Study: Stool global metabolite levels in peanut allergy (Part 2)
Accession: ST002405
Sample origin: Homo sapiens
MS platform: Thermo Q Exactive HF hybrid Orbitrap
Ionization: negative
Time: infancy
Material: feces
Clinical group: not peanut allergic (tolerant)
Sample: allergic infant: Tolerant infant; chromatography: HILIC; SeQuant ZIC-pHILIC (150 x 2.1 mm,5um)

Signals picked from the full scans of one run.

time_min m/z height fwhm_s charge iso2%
10.64 258.0617 1.6e5 18 - -
10.64 295.0670 9.4e4 23 - -
10.64 348.1230 6.6e4 13 1 -
10.64 101.0599 6.5e4 49 - -
10.64 96.9763 6.2e4 26 - -
10.64 89.0387 6.1e4 19 - -
10.64 128.0345 5.3e4 11 - -
10.64 118.0500 4.7e4 15 - -
10.64 434.2260 4.2e4 14 - -
10.66 115.0755 9.2e4 9 - -
10.66 361.0984 5.1e4 8 - -
10.66 252.0737 3.8e4 13 - -
10.68 262.0391 1.8e5 17 1 -
10.68 331.0882 1.7e5 12 1 -
10.68 143.0707 8.0e4 34 - -
10.68 161.0085 6.8e4 33 - -
10.68 411.0981 6.5e4 20 1 -
10.68 91.0389 4.9e4 10 - -
10.68 203.1032 4.8e4 16 - -
10.68 187.0219 4.0e4 13 - -
10.68 113.0597 4.0e4 11 - -
10.68 80.9641 3.8e4 36 - -
10.70 354.1088 1.5e5 16 - -
10.70 189.0875 1.2e5 13 - -
10.70 339.0742 8.7e4 13 - -
10.70 95.9791 7.1e4 68 - -
10.70 98.0236 5.0e4 55 - -
10.70 115.0504 4.9e4 11 - -
10.70 205.0826 4.7e4 17 - -
10.70 172.0722 4.7e4 14 - -
10.70 128.0343 4.3e4 10 - -
10.70 94.9631 4.1e4 6 - -
10.73 250.0930 1.4e5 17 - -
10.73 159.0659 6.8e4 8 - -
10.73 152.0349 6.6e4 10 - -
10.75 351.1074 9.0e4 22 - -
10.75 311.0376 7.1e4 17 - -
10.75 119.0340 5.8e4 11 - -
10.75 201.0402 4.5e4 17 - -
10.77 165.0773 1.9e5 11 - -
10.77 165.0011 1.8e5 8 - -
10.77 123.9014 7.0e4 12 - -
10.77 89.0382 6.6e4 15 - -
10.77 424.1185 5.5e4 19 - -
10.77 129.0550 5.2e4 17 - -
10.77 115.0391 4.9e4 10 - -
10.79 231.0982 1.1e5 19 - -
10.79 284.1253 9.6e4 18 1 -
10.79 353.0895 8.1e4 16 1 -
10.79 562.1709 5.3e4 12 1 -
10.81 345.1038 1.5e5 12 1 -
10.81 216.0510 8.8e4 21 - -
10.81 144.0660 7.8e4 20 - -
10.81 431.1194 7.1e4 17 - -
10.81 89.0082 6.3e4 30 - -
10.81 283.1034 5.3e4 32 - -
10.81 117.0185 5.3e4 12 - -
10.81 224.0561 4.0e4 31 - -
10.83 87.0077 1.4e5 38 - -
10.83 167.0205 8.9e4 19 - -
10.83 147.0292 8.5e4 22 - -
10.83 111.0191 6.7e4 30 - -
10.83 101.0598 6.1e4 13 - -
10.83 234.0439 4.4e4 13 - -
10.83 333.0825 3.9e4 14 - -
10.86 176.0381 8.3e4 8 - -
10.86 115.0756 8.0e4 21 - -
10.86 281.0271 6.6e4 18 - -
10.86 195.0995 6.5e4 21 - -
10.86 91.0389 4.9e4 18 - -
10.86 747.2120 4.6e4 18 - -
10.86 149.0446 4.2e4 14 - -
10.86 92.0208 3.9e4 20 - -
10.88 103.0139 8.1e4 19 - -
10.88 165.0024 7.6e4 13 - -
10.88 300.1300 6.0e4 11 - -
10.88 141.0162 5.3e4 19 - -
10.90 369.1207 7.0e4 14 - -
10.90 327.1293 4.5e4 24 - -
10.90 234.0980 3.8e4 25 - -
10.93 153.0188 2.2e5 14 - -
10.93 143.0343 1.6e5 16 - -
10.93 336.1412 6.4e4 15 - -
10.93 149.0450 5.5e4 13 - -
10.93 103.9980 5.1e4 20 - -
10.95 99.0441 1.5e5 15 - -
10.95 195.1003 9.1e4 28 - -
10.95 195.0021 7.8e4 20 - -
10.95 89.0385 6.6e4 27 - -
10.95 101.0598 6.0e4 15 - -
10.95 129.0186 5.8e4 9 - -
10.95 383.0997 5.1e4 16 - -
10.95 238.0445 4.0e4 15 - -
10.95 303.1245 4.0e4 8 - -
10.98 261.0616 1.8e5 17 1 -
10.98 154.0963 1.8e5 14 - -
10.98 154.0273 1.7e5 20 - -
10.98 331.1135 6.5e4 14 - -
10.98 126.5038 6.0e4 14 - -
10.98 128.0345 4.8e4 25 - -
10.98 170.0429 4.1e4 14 - -
11.01 176.0437 2.2e5 15 - -
11.01 202.0716 1.9e5 14 - -
11.01 262.0568 1.6e5 25 1 -
11.01 466.1679 9.6e4 14 1 -
11.01 310.1144 8.1e4 20 - -
11.01 126.0552 7.9e4 20 - -
11.01 155.0587 7.5e4 18 - -
11.01 217.0573 7.3e4 17 - -
11.01 103.0140 7.1e4 53 - -
11.01 123.9012 4.5e4 20 - -
11.01 214.0329 3.8e4 13 - -
11.03 162.0766 2.0e5 9 - -
11.03 189.0699 1.1e5 21 - -
11.03 189.0621 6.7e4 15 - -
11.03 130.0767 4.8e4 13 - -
11.03 331.1256 4.3e4 16 - -
11.03 137.0238 4.0e4 12 - -
11.06 351.0125 1.1e5 19 - -
11.06 154.0260 1.0e5 17 - -
11.06 98.9660 5.3e4 11 - -
11.06 174.0043 4.7e4 12 - -
11.06 129.0550 4.5e4 28 - -
11.08 202.0352 2.1e5 27 - -
11.08 154.0956 1.4e5 21 - -
11.08 119.0341 1.3e5 25 - -
11.08 313.1139 1.2e5 16 - -
11.08 208.0457 1.0e5 18 - -
11.08 364.1362 9.5e4 15 - -
11.08 204.0330 8.9e4 20 - -
11.08 96.9687 8.9e4 13 - -
11.08 165.0568 8.2e4 14 - -
11.08 335.1288 6.6e4 25 - -
11.08 318.0956 6.4e4 12 - -
11.08 236.0771 6.2e4 20 - -
11.08 307.1136 5.5e4 13 - -
11.08 250.0753 5.0e4 16 - -
11.08 300.1200 4.2e4 17 - -
11.08 85.0286 3.8e4 15 - -
11.11 177.0221 2.1e5 14 - -
11.11 162.0764 2.1e5 18 - -
11.11 209.0663 1.9e5 31 - -
11.11 272.0623 9.4e4 16 - -
11.11 325.1140 6.6e4 34 - -
11.11 112.0508 6.5e4 13 - -
11.11 163.0607 6.3e4 44 - -
11.11 202.0826 5.5e4 15 - -
11.11 92.0204 5.1e4 16 - -
11.11 91.0387 4.1e4 16 - -
11.11 216.0508 3.9e4 6 - -
11.13 174.0484 9.2e4 17 - -
11.13 207.0328 6.4e4 32 - -
11.13 175.0243 6.4e4 37 - -
11.13 103.9980 6.2e4 12 - -
11.13 214.0440 6.1e4 13 - -
11.13 111.0191 5.9e4 38 - -
11.13 238.0646 5.7e4 29 - -
11.13 91.0390 4.2e4 20 - -
11.15 152.0436 1.2e5 16 - -
11.15 131.0454 1.1e5 15 - -
11.15 294.1021 7.7e4 19 - -
11.15 164.9798 7.6e4 12 - -
11.15 259.0570 6.8e4 12 - -
11.15 259.0933 6.2e4 18 - -
11.15 130.0340 4.8e4 14 - -
11.18 356.1197 1.5e5 19 1 -
11.18 310.1255 1.4e5 16 1 -
11.18 225.0611 6.5e4 16 - -
11.18 129.0186 6.3e4 21 - -
11.18 201.0877 5.0e4 19 - -
11.18 117.0184 4.9e4 21 - -
11.18 397.1159 4.4e4 14 - -
11.18 269.0436 4.2e4 9 - -
11.20 205.0348 2.4e5 12 1 -
11.20 163.0242 1.0e5 17 - -
11.20 143.0707 9.4e4 12 - -
11.20 89.0383 7.0e4 23 - -
11.20 115.0756 6.4e4 22 - -
11.20 101.0597 6.0e4 24 - -
11.20 138.0190 5.7e4 28 - -
11.20 253.0563 5.1e4 23 - -
11.20 177.0594 4.8e4 15 - -
11.20 373.0983 3.9e4 15 - -
11.23 127.0504 2.1e5 15 - -
11.23 170.0453 1.7e5 13 - -
11.23 268.1035 1.0e5 12 - -
11.23 295.0934 9.7e4 16 - -
11.23 92.0464 9.5e4 13 - -
11.23 303.0177 9.4e4 16 - -
11.23 235.0455 8.1e4 19 - -
11.23 85.0283 7.3e4 21 - -
11.23 128.0345 5.9e4 18 - -
11.23 153.0188 5.0e4 13 - -
11.23 96.9763 4.6e4 20 - -
11.23 115.0392 4.3e4 20 - -
11.25 143.0343 2.2e5 17 1 -
11.25 367.1051 1.2e5 20 1 -
11.25 215.0322 1.0e5 17 - -
11.25 300.0393 7.7e4 34 - -
11.25 103.9980 7.5e4 13 - -
11.25 353.1085 7.2e4 21 - -
11.25 147.0294 6.6e4 23 - -
11.25 192.9875 6.2e4 17 - -
11.25 211.0820 5.0e4 20 - -
11.25 193.0496 4.8e4 8 - -
11.25 189.0401 4.8e4 10 - -
11.25 75.0076 4.6e4 28 - -
11.25 151.0046 4.5e4 13 - -
11.25 93.0002 4.0e4 71 - -
11.25 394.1467 3.8e4 16 - -
11.25 203.0556 3.8e4 12 - -
11.28 359.1195 2.0e5 11 1 -
11.28 266.0880 1.3e5 15 - -
11.28 323.0615 1.2e5 14 - -
11.28 247.0390 9.3e4 14 - -
11.28 141.0162 8.2e4 20 - -
11.28 90.0266 8.0e4 103 - -
11.28 149.0450 7.9e4 22 - -
11.28 232.0283 7.3e4 13 - -
11.28 163.0609 5.5e4 9 - -
11.28 111.0080 4.0e4 15 - -
11.30 119.0341 2.4e5 14 - -
11.30 215.1146 7.6e4 17 - -
11.30 131.0705 4.8e4 27 - -
11.30 173.0086 3.8e4 20 - -
11.30 186.0515 3.8e4 17 - -
11.32 89.0083 7.0e4 28 - -
11.32 374.0940 6.4e4 22 - -
11.32 201.0375 5.0e4 14 - -
11.32 92.0205 4.9e4 16 - -
11.32 103.0390 4.0e4 10 - -
11.35 352.1294 7.9e4 12 - -
11.35 141.0163 7.6e4 8 - -
11.35 101.0599 6.5e4 29 - -
11.35 261.1090 5.8e4 17 - -
11.35 115.0392 4.9e4 20 - -
11.35 180.0591 4.6e4 11 - -
11.35 153.0164 4.6e4 13 - -
11.35 450.1285 4.4e4 12 - -
11.35 117.0549 3.8e4 26 - -
11.37 99.0441 1.7e5 14 - -
11.37 123.9811 1.3e5 8 - -
11.37 117.0184 4.5e4 23 - -
11.39 124.0310 1.5e5 16 - -
11.39 145.0610 9.4e4 6 - -
11.39 231.0618 8.1e4 14 - -
11.39 76.9690 5.5e4 8 - -
11.39 155.0650 4.5e4 12 - -
11.39 217.0353 4.1e4 10 - -
11.42 436.1127 1.9e5 15 1 -
11.42 161.0076 1.8e5 15 - -
11.42 364.0918 1.7e5 14 1 -
11.42 125.0080 9.7e4 5 - -
11.42 95.9792 8.2e4 35 - -
11.42 188.0089 6.4e4 15 - -
11.42 271.0934 5.2e4 13 - -
11.42 323.0983 4.6e4 10 - -
11.42 125.0057 4.3e4 10 - -
11.44 267.0986 1.3e5 14 - -
11.44 166.0537 1.3e5 56 - -
11.44 96.9687 1.3e5 66 - -
11.44 271.0039 1.3e5 14 - -
11.44 365.1350 1.1e5 18 1 -
11.44 163.9992 1.1e5 15 - -
11.44 144.0660 1.0e5 15 - -
11.44 195.0010 6.9e4 25 - -
11.44 180.0296 6.6e4 14 - -
11.44 96.9764 4.7e4 15 - -
11.44 91.0389 4.7e4 50 - -
11.44 167.9967 4.6e4 15 - -
11.44 279.0765 4.2e4 14 - -
11.44 305.0741 4.1e4 14 - -
11.46 383.1193 1.7e5 19 1 -
11.46 311.0982 1.3e5 42 - -
11.46 249.0219 1.1e5 12 - -
11.46 166.0502 6.6e4 14 - -
11.46 207.9892 6.3e4 16 - -
11.46 254.0781 4.6e4 15 - -
11.49 124.0321 9.0e4 13 - -
11.49 161.0828 7.7e4 19 - -
11.49 261.0726 5.7e4 18 - -
11.49 457.1196 4.7e4 15 - -
11.49 175.0245 4.3e4 10 - -
11.51 251.0518 8.9e4 25 - -
11.51 143.0706 4.8e4 15 - -
11.53 466.1234 1.9e5 15 1 -
11.53 115.0756 1.0e5 39 - -
11.53 204.0508 9.9e4 19 - -
11.53 103.0392 4.5e4 14 - -
11.55 187.1084 1.7e5 13 1 -
11.55 125.0100 5.5e4 5 - -
11.55 355.0669 4.1e4 24 - -
11.57 76.9689 7.7e4 8 - -
11.57 297.9725 5.2e4 19 - -
11.57 85.0283 3.9e4 10 - -
11.60 268.0858 9.4e4 16 - -
11.60 172.9572 8.0e4 15 - -
11.60 188.1033 6.3e4 19 - -
11.60 166.9567 4.5e4 22 - -
11.62 96.9764 9.5e4 15 - -
11.62 172.9577 8.6e4 20 - -
11.62 201.0399 6.3e4 11 - -
11.62 211.0247 6.0e4 16 - -
11.62 129.0186 5.6e4 18 - -
11.62 188.1038 5.5e4 14 - -
11.62 340.1247 4.9e4 27 - -
11.62 113.0234 4.8e4 16 - -
11.62 268.0752 4.0e4 18 - -
11.64 95.9791 1.6e5 33 1 -
11.64 339.0686 1.1e5 14 - -
11.64 211.0243 6.7e4 20 - -
11.64 173.0562 5.3e4 17 - -
11.64 235.9532 4.5e4 15 - -
11.64 129.0549 4.5e4 31 - -
11.64 295.0458 4.4e4 17 - -
11.64 115.0392 4.0e4 10 - -
11.64 503.1619 3.9e4 21 - -
11.67 94.9961 8.3e4 25 - -
11.69 128.0345 1.2e5 23 - -
11.69 200.0560 9.8e4 16 - -
11.69 242.9968 8.5e4 10 - -
11.69 234.0617 5.6e4 17 - -
11.71 240.0511 1.4e5 12 1 -
11.71 188.9620 8.4e4 13 - -
11.71 111.0052 8.3e4 15 - -
11.71 256.1300 7.7e4 15 - -
11.71 123.9014 6.2e4 15 - -
11.71 131.0455 5.4e4 18 - -
11.71 149.0272 4.8e4 13 - -
11.74 143.0707 5.6e4 23 - -
11.74 374.0488 5.4e4 10 - -
11.74 258.0381 5.2e4 10 - -
11.74 222.9773 4.0e4 10 - -
11.74 166.9568 3.8e4 15 - -
11.76 94.9627 8.5e4 60 - -
11.76 190.0352 6.9e4 15 - -
11.76 223.0278 5.9e4 10 - -
11.76 173.0928 5.5e4 16 - -
11.79 250.0578 2.2e5 12 - -
11.79 218.0666 1.7e5 15 - -
11.79 111.0191 5.9e4 19 - -
11.79 386.1297 4.7e4 9 - -
11.79 96.9751 4.3e4 25 - -
11.79 217.0348 3.9e4 12 - -
11.79 286.1045 3.8e4 15 - -
11.81 290.0702 1.1e5 14 - -
11.81 146.0775 9.4e4 12 - -
11.81 146.0138 7.9e4 12 - -
11.81 243.0981 7.7e4 15 - -
11.81 87.0442 7.7e4 16 - -
11.81 216.0509 7.7e4 23 - -
11.81 205.0711 7.3e4 19 - -
11.81 149.0445 6.9e4 13 - -
11.81 94.9966 6.7e4 46 - -
11.81 282.9916 6.1e4 19 - -
11.81 453.1010 5.8e4 22 - -
11.81 185.0560 5.8e4 13 - -
11.81 175.0372 5.2e4 14 - -
11.81 167.0208 4.3e4 13 - -
11.81 158.0453 3.9e4 19 - -
11.81 151.0396 3.9e4 12 - -
11.81 414.1257 3.8e4 9 - -
11.84 94.9631 6.9e4 26 - -
11.84 119.0339 4.7e4 45 - -
11.84 173.4965 4.1e4 12 - -
11.84 142.0501 3.8e4 5 - -
11.86 203.0667 1.7e5 12 1 -
11.86 220.0644 8.9e4 14 - -
11.86 90.0268 5.7e4 31 - -
11.86 196.0220 5.4e4 9 - -
11.86 488.1608 5.4e4 16 - -
11.86 114.0186 5.0e4 15 - -
11.86 123.9012 4.3e4 9 - -
11.86 245.0333 4.1e4 13 - -
11.89 102.0732 2.2e5 4 - -
11.89 146.9961 2.2e5 10 - -
11.89 266.0702 2.1e5 18 - -
11.89 159.0293 1.2e5 17 - -
11.89 140.9916 1.1e5 16 - -
11.89 96.9763 9.2e4 17 - -
11.89 245.0776 8.7e4 15 1 22
11.89 95.9792 8.4e4 21 - -
11.89 135.0292 7.7e4 29 - -
11.89 284.0779 5.9e4 11 - -
11.89 260.0887 4.7e4 12 - -
11.91 186.0401 2.0e5 15 - -
11.91 516.1568 1.9e5 12 1 -
11.91 432.1740 9.3e4 24 1 -
11.91 193.0170 7.2e4 26 - -
11.91 80.0106 7.0e4 84 - -
11.91 113.0235 6.2e4 33 - -
11.91 112.0394 6.0e4 10 - -
11.91 103.9979 5.4e4 19 - -
11.91 122.9667 4.6e4 22 - -
11.91 149.0449 4.0e4 25 - -
11.93 495.1701 1.3e5 25 - -
11.93 129.0183 8.8e4 12 - -
11.93 327.0930 5.1e4 26 - -
11.93 189.0397 4.7e4 15 - -
11.93 265.0564 4.6e4 15 - -
